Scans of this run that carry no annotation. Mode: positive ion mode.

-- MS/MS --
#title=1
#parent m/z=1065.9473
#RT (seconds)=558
#mass/charge	relative abundance
1065.9370	326
675.6617	285
658.6318	37
640.6246	762
599.4966	24
577.5173	22
408.3083	46
401.1914	24
391.2826	999
360.3500	43
279.1584	64
261.1472	37
167.0329	30
149.0227	112

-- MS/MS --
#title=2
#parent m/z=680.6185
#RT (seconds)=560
#mass/charge	relative abundance
680.6172	999
678.4355	6
663.5670	71
663.4517	37
662.6698	22
645.5580	11
607.3891	12
551.3260	8
495.2663	8
383.3300	282
369.3506	114
365.3204	28
295.2263	24
277.2161	6

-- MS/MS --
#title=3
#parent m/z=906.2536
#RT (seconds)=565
#mass/charge	relative abundance
906.2536	999
889.7426	21
888.7986	14
871.7510	46
870.7579	238
650.5301	23
649.5164	33
633.5009	18
632.4980	28
631.4828	13
624.5043	24
623.5199	17
614.4818	14
606.4769	18
605.4689	35
603.5375	14
600.4941	13
599.5036	12
592.5344	35
591.5336	20
590.5152	14
588.4952	21
579.5297	22
578.5148	51
577.5219	70
575.4976	17
503.0969	12
429.0905	162
415.0350	12
400.9918	14
355.0693	111
341.0171	38
311.2386	21
281.0507	28
261.2206	21
221.0839	32

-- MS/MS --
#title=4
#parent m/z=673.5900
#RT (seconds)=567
#mass/charge	relative abundance
673.5856	999
503.4543	17
397.3855	20
371.3638	29
369.3502	814
367.3348	120
305.2464	88
303.2307	75
287.2744	35
259.2398	21
257.2285	21
247.2449	19
243.2073	27
203.1768	21
189.1633	21
175.1479	21
161.1324	37
149.1331	22
147.1170	25
135.1171	17

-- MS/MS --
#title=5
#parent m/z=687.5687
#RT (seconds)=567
#mass/charge	relative abundance
687.5623	744
369.3508	999
319.2265	281
301.2161	42
243.2093	22
161.1315	26
147.1162	25

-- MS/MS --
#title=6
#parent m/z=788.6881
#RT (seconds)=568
#mass/charge	relative abundance
788.6842	999
786.1858	6
786.1419	7
771.6454	21
603.5275	13
601.5225	24
575.5008	48
547.4815	8
515.4098	21
491.4109	39
489.3882	15
369.3566	7
339.2991	6
313.2702	5
184.0720	39
102.1285	208
88.1143	8
60.0836	5

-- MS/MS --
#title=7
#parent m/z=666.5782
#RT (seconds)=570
#mass/charge	relative abundance
666.5829	999
649.5896	314
412.3663	133
384.3302	64
383.3434	23
383.3271	40
372.3584	425
371.3595	981
370.3538	859
369.3515	936
367.3340	45
298.2339	59
297.2333	264
296.2294	343
295.2260	151
288.2686	28
280.2302	67
279.2297	190
278.2173	106
277.2129	97
275.2640	26
257.2260	28
249.2524	25
247.2489	22
245.2167	40
244.2138	56
235.2378	36
233.2243	28
205.1981	34
203.1784	26
175.1482	38
162.1372	23
161.1337	40
148.1209	41
147.1176	55
135.1173	25

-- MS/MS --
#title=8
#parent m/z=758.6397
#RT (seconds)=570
#mass/charge	relative abundance
758.6373	159
723.6236	138
723.5959	56
670.5482	94
592.4670	51
415.0311	32
397.3820	999
395.3603	41
370.3533	45
369.3516	90
327.2267	38
281.0582	35
243.2106	32
184.0991	49
184.0725	941
124.9963	52
121.0978	34

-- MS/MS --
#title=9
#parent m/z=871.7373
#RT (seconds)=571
#mass/charge	relative abundance
871.7325	999
868.9298	15
615.4955	557
589.4762	365
577.5144	302
277.2156	153

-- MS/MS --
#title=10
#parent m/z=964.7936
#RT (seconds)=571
#mass/charge	relative abundance
964.7874	999
947.7628	424
946.7921	17
929.7535	345
667.5252	40
665.5092	120
663.4921	30
653.5448	30
651.5297	9
649.5079	16
647.5033	21
645.4902	23
643.5231	18
639.4835	9
627.5350	37
625.5157	29
617.5105	27
615.4905	28
605.5435	11
603.5289	297
601.5167	55
599.4921	9
575.5023	9
341.3024	12
309.2213	20
291.2123	9
277.2151	13

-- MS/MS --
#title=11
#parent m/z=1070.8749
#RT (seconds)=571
#mass/charge	relative abundance
1070.8685	252
680.5933	100
663.5685	999
369.3509	588
295.2269	427
277.2154	78

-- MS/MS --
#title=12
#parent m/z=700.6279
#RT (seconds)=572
#mass/charge	relative abundance
398.3850	999
397.3819	691
396.3695	51
395.3653	37
304.2347	50
303.2299	66
257.2270	28
243.2111	27
203.1798	21
175.1474	24
161.1331	47
149.1323	23
147.1168	42
135.1164	29

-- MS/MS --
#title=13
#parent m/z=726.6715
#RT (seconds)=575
#mass/charge	relative abundance
726.6620	999
709.5849	20
691.6555	7
691.5721	11
537.4805	15
523.4828	14
495.4452	27
481.4283	48
467.4093	29
453.3992	6
453.3836	18
399.3879	101
398.3834	118
397.3835	105
384.3310	10
383.3646	24
383.3252	9
370.3558	11
369.3469	25
358.2156	6
357.2066	10
327.2306	11
312.2332	9
312.2187	9
293.2087	9
275.1972	6
215.1775	9
175.1582	8
161.1294	10
159.1156	9
147.1248	7
133.1020	7
88.1140	315
59.0658	7

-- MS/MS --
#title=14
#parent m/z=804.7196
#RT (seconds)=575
#mass/charge	relative abundance
804.7152	999
787.7943	28
787.6705	42
787.5933	11
786.7004	14
769.7567	21
769.6591	10
751.4814	24
745.4590	34
744.5229	10
621.5026	12
603.5229	18
500.6909	11
431.1590	5
419.3170	10
414.2691	44
413.2667	45
397.4193	7
369.3537	93
303.2363	8
201.1630	12
184.0720	14
121.1066	6
102.1270	19
88.1135	140
88.0764	6

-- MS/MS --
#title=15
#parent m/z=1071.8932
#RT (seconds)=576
#mass/charge	relative abundance
1054.7681	22
1036.8572	41
984.8362	26
882.7368	20
687.5621	36
681.5985	202
680.5955	104
665.5815	31
664.5728	999
664.5004	26
664.4556	42
663.5656	490
663.4562	66
391.2898	27
370.3533	450
369.3508	660
297.2385	31
296.2287	163
295.2264	392
278.2205	24
277.2145	122
184.0732	22

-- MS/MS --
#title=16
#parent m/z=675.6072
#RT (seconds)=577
#mass/charge	relative abundance
675.6028	999
640.6249	249
640.5748	16
577.4944	15
546.3088	6
505.4967	6
463.4330	6
453.3629	14
439.3509	5
413.3492	9
397.3799	150
395.3683	32
387.3153	5
385.3127	10
383.3611	5
381.3720	5
381.3348	20
371.3696	15
371.2931	10
369.3499	15
360.3514	50
359.2952	12
339.3184	6
315.3029	15
285.2314	6
279.2308	44
243.2027	8
233.2155	7
159.1199	7
135.1167	6
81.0704	5

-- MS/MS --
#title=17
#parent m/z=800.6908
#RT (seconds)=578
#mass/charge	relative abundance
800.6860	999
783.6437	16
783.5568	31
782.5912	21
782.5458	5
749.5496	10
747.4664	15
744.4424	10
740.6485	15
740.5544	10
740.5264	20
738.5717	56
715.5736	25
621.6139	23
582.3478	54
581.3452	13
520.5074	17
520.4852	13
502.5074	8
431.2958	8
393.2920	58
393.2233	11
392.2863	124
391.2855	70
369.3469	34
333.2042	10
281.1629	12
264.2799	9
262.1493	6
261.1460	9
219.1718	11
184.0729	41
167.0320	16
149.0255	34
88.1131	89

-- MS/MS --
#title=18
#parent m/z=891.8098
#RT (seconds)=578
#mass/charge	relative abundance
874.7534	999
856.7390	104
618.5134	932
617.5107	384
604.5317	27
600.4994	42
594.5193	53
592.4999	477
591.4955	205
590.4829	49
589.4844	27
580.5341	24
579.5300	25
578.5190	344
577.5159	174
576.5046	129
575.5050	71
279.2317	34

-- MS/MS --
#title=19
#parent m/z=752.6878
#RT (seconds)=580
#mass/charge	relative abundance
752.6860	999
735.6122	11
717.6805	9
679.5665	69
623.5020	137
567.4401	55
535.4749	5
511.3808	26
509.4558	6
507.4320	6
495.4291	5
493.4265	9
481.4239	13
479.4142	5
453.3943	8
369.3493	8
353.2135	45
297.1509	35
255.1354	7
241.0848	29
199.0750	8
88.1135	201

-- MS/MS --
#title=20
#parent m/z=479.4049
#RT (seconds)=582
#mass/charge	relative abundance
89.1166	245
88.1133	999

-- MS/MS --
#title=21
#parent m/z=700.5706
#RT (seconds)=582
#mass/charge	relative abundance
700.5682	999
665.6180	329
665.5555	56
647.5736	111
602.5302	143
427.3901	45
401.3317	29
398.3811	87
397.3813	138
395.3712	101
384.3336	29
383.7127	43
383.3643	136
383.3288	757
371.3481	42
369.3488	133
367.3488	84
365.3194	982
323.2681	79
317.2152	26
299.2552	50
287.2799	25
281.2514	37
193.1929	30
191.1454	40
189.1583	40
184.0762	40
173.1349	29
161.1355	37
157.1037	91
60.0621	28
59.0627	118

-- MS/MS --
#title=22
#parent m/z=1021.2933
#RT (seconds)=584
#mass/charge	relative abundance
1021.3042	999
1018.5622	34
1004.7742	23
1003.8596	34
1003.7523	34
986.8571	67
985.8842	33
985.8531	74
985.8154	169
985.7919	35
961.7144	33
958.7688	22
905.7128	32
901.7076	32
721.5986	29
709.5399	57
691.6041	37
685.5786	37
630.6288	18
630.6071	74
601.5247	35
589.4654	26
577.5147	34
575.4882	34
397.3779	57
375.2421	21
369.3486	427
368.3395	14
367.3326	89
333.1885	22
309.2212	19
299.2029	41
289.2268	36
231.2054	16
203.1811	20
59.0628	85

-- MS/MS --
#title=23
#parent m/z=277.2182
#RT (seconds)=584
#mass/charge	relative abundance
277.2144	914
241.1950	211
235.1732	62
235.1665	419
216.9898	80
179.1044	36
177.0374	72
175.0340	413
158.0138	66
157.0453	255
157.0167	831
156.9392	136
151.1189	133
149.1328	33
135.1205	63
116.9861	338
98.9756	999
81.0347	98
79.0548	48
59.0636	42
57.0719	41
54.9944	60

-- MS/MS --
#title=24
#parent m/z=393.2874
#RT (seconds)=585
#mass/charge	relative abundance
393.2880	439
376.2700	28
281.1597	61
280.1524	37
169.0385	57
168.0392	175
167.0338	156
151.0290	540
150.0258	649
149.0233	999
71.0872	42
57.0724	55

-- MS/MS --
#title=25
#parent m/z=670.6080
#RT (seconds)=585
#mass/charge	relative abundance
653.5760	399
610.3339	96
397.3701	207
397.3510	318
397.3347	78
383.3606	267
383.3338	425
383.3171	178
379.3438	25
379.3245	76
371.3639	123
370.3658	75
370.3500	300
369.3497	999
365.3199	224
339.3044	72
301.2293	158
285.2542	66
280.0963	87
279.0928	22
243.2114	81
217.1957	77
175.1430	52
171.1192	26
161.1333	99
125.1341	58

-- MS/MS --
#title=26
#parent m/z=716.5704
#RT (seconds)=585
#mass/charge	relative abundance
681.6640	27
675.5573	27
670.5606	361
398.3857	507
397.3800	348
370.3585	36
369.3519	999
320.2303	91
319.2258	98
302.2246	29
301.2188	33
258.2353	20
247.2423	38
243.2108	36
190.1678	22
163.1532	27
161.1346	70
147.1188	50
135.1197	31
121.1041	31

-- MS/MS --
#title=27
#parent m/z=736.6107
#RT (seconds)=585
#mass/charge	relative abundance
719.7315	56
719.6088	157
719.5801	223
701.7680	55
701.7194	55
701.6317	223
701.5696	632
683.7014	181
673.5950	185
579.5216	150
553.4414	49
449.3015	107
437.3284	116
431.2943	72
431.2836	65
399.3894	69
398.3878	55
397.3829	999
396.1018	55
395.3602	159
383.3781	109
383.3326	68
371.3582	181
370.3540	328
369.3507	593
368.3374	93
368.2296	226
367.3305	53
305.2514	67
299.2729	60
243.2117	87
179.0040	51
175.1487	55
88.1140	65
74.0980	48
59.0619	56

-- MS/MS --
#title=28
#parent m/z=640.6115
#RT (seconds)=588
#mass/charge	relative abundance
623.5996	95
623.5771	119
589.6167	46
521.5245	762
395.3871	161
384.3492	37
384.3332	87
381.3678	172
370.3579	49
369.3536	49
369.3333	36
367.3568	385
367.3358	999
353.3858	24
353.3386	834
339.3367	23
207.2024	36
199.1528	27
159.1123	60
133.1034	51
123.1159	42
99.1315	25
97.1026	53
85.0658	53
83.0865	29
57.0722	29

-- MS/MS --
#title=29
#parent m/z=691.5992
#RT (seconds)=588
#mass/charge	relative abundance
691.5966	909
397.3809	999
371.3603	50
370.3559	65
369.3499	247
323.2544	80
305.2494	39
295.2277	266
277.2172	132
275.2763	22
261.2588	28
257.2278	35
243.2118	27
179.1441	39
163.1462	21
161.1333	42
147.1163	24
135.1184	25

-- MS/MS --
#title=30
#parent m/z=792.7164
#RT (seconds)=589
#mass/charge	relative abundance
792.7068	999
775.7725	27
775.6884	12
775.6482	9
775.5641	9
757.8167	6
757.6186	24
603.5325	11
579.5299	6
577.5043	9
575.4995	48
561.4828	11
549.4731	6
547.4684	118
535.4632	21
533.4464	18
521.4532	158
519.4588	9
519.4363	35
495.4619	9
495.4390	60
495.4121	5
493.4319	35
493.4097	40
407.3172	12
397.4032	6
369.3549	44
184.0701	6
102.1286	114
88.1132	12

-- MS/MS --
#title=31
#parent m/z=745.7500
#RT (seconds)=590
#mass/charge	relative abundance
745.7518	999
727.7366	10
711.5701	54
711.5343	25
709.5903	15
709.5507	199
687.5905	29
687.5535	48
685.5344	10
397.3749	7
383.3583	34
372.3718	11
370.3510	18
369.3528	20
341.2084	37
88.1136	224
59.0624	23

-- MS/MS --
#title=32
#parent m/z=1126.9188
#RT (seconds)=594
#mass/charge	relative abundance
1126.9180	999
1109.8075	14
1091.9115	12
1091.8085	11
1039.8871	11
1035.8157	12
1017.8326	10
979.7516	22
887.7300	18
871.7333	117
870.7347	8
869.7029	9
853.7319	22
811.6290	13
779.5765	11
757.6273	9
747.6069	56
731.6171	9
729.5866	11
631.4936	19
631.4711	12
615.4981	124
605.4715	15
589.4790	62
577.5167	166
561.4116	16
505.3934	9
493.3902	20
491.3691	20
369.3521	18
339.2967	12
277.2139	12
222.1634	12
184.0729	8
166.0993	29
88.1131	9

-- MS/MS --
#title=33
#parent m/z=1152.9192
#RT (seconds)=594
#mass/charge	relative abundance
1152.9240	999
1135.8931	13
1135.8483	20
1117.8569	20
1117.8104	9
1087.8104	14
1075.7727	23
1062.8473	10
1061.8381	13
1061.8159	9
1057.7469	16
985.7523	33
913.7531	12
897.7536	103
896.7468	10
895.7249	9
879.7471	30
874.6864	9
860.7055	15
813.6469	9
773.6254	58
631.4940	34
629.4717	12
617.5039	9
615.4950	125
613.4931	14
613.4757	11
603.5316	127
578.5316	10
561.4069	12
531.4100	14
493.3874	14
369.3513	15
339.2891	15
277.2160	9
166.0977	21

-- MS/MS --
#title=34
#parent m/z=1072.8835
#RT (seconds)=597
#mass/charge	relative abundance
1072.8727	999
1055.8530	33
1019.8983	16
899.7064	27
898.0604	15
682.6114	601
665.6010	37
665.5718	40
664.6057	29
664.4474	20
647.5917	19
647.5695	16
391.2851	53
385.3484	53
369.3497	489
367.3350	93
297.2421	57
279.2274	13
161.1374	12

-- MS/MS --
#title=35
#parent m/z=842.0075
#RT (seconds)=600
#mass/charge	relative abundance
824.7330	264
776.5451	770
521.4617	210
369.3496	531
184.0751	999

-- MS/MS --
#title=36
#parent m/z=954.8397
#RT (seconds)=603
#mass/charge	relative abundance
954.8406	999
937.8231	7
937.7449	64
937.7016	10
936.8732	15
919.8351	7
919.7968	14
919.7300	10
663.5654	13
655.4872	8
650.5790	6
629.5106	18
603.5270	9
383.3627	5
370.3562	6
369.3506	40
355.0688	7
295.2278	7
102.1286	220
101.1166	5
60.0823	6

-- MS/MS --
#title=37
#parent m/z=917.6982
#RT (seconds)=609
#mass/charge	relative abundance
917.6935	999
900.7714	9
604.5349	11
602.5168	12
89.1163	27
88.1134	257

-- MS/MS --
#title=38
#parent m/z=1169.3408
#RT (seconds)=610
#mass/charge	relative abundance
1169.3368	999
1160.3474	8
1152.8981	7
1151.9268	25
1134.9038	7
1133.9237	12
1133.8899	16
1125.7440	20
1125.6855	8
1108.8842	7
1108.6538	7
1105.8851	15
1081.9717	10
1067.9506	18
1067.9230	7
1067.8912	19
1066.9133	16
852.7157	11
851.7068	7
799.5147	29
782.5132	15
781.5949	11
743.4506	15
687.3796	6
686.3765	10
617.5022	10
597.4846	7
580.3505	10
431.3615	11
430.3722	8
429.3870	10
370.3442	9
369.3530	19
367.3439	8
219.1741	15
59.0625	21

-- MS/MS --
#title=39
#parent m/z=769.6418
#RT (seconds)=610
#mass/charge	relative abundance
709.4255	70
580.5302	119
552.5009	123
524.4712	105
523.4713	68
523.4581	105
510.4536	37
496.4391	159
495.4410	44
401.3018	999
397.3835	26
383.3206	39
383.2944	324
370.3553	25
369.3519	908
365.2786	157
355.2982	37
313.2853	35
299.2386	23
243.2103	102
233.2244	20
193.1581	27
175.1534	61
147.1151	104
135.1179	34
135.0837	23
103.1341	27
102.1271	117

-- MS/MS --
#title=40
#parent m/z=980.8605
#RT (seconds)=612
#mass/charge	relative abundance
980.8568	999
963.7291	117
945.8032	11
655.4868	14
291.2314	11
102.1291	283
60.0835	6

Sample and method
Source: Rattus norvegicus
This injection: treatment: ad libitum feeding; method: reversed phase LC-QTOF; time: 52 weeks of diet; genotype: low capacity runner; feeding state: Fast; material: plasma
Dataset: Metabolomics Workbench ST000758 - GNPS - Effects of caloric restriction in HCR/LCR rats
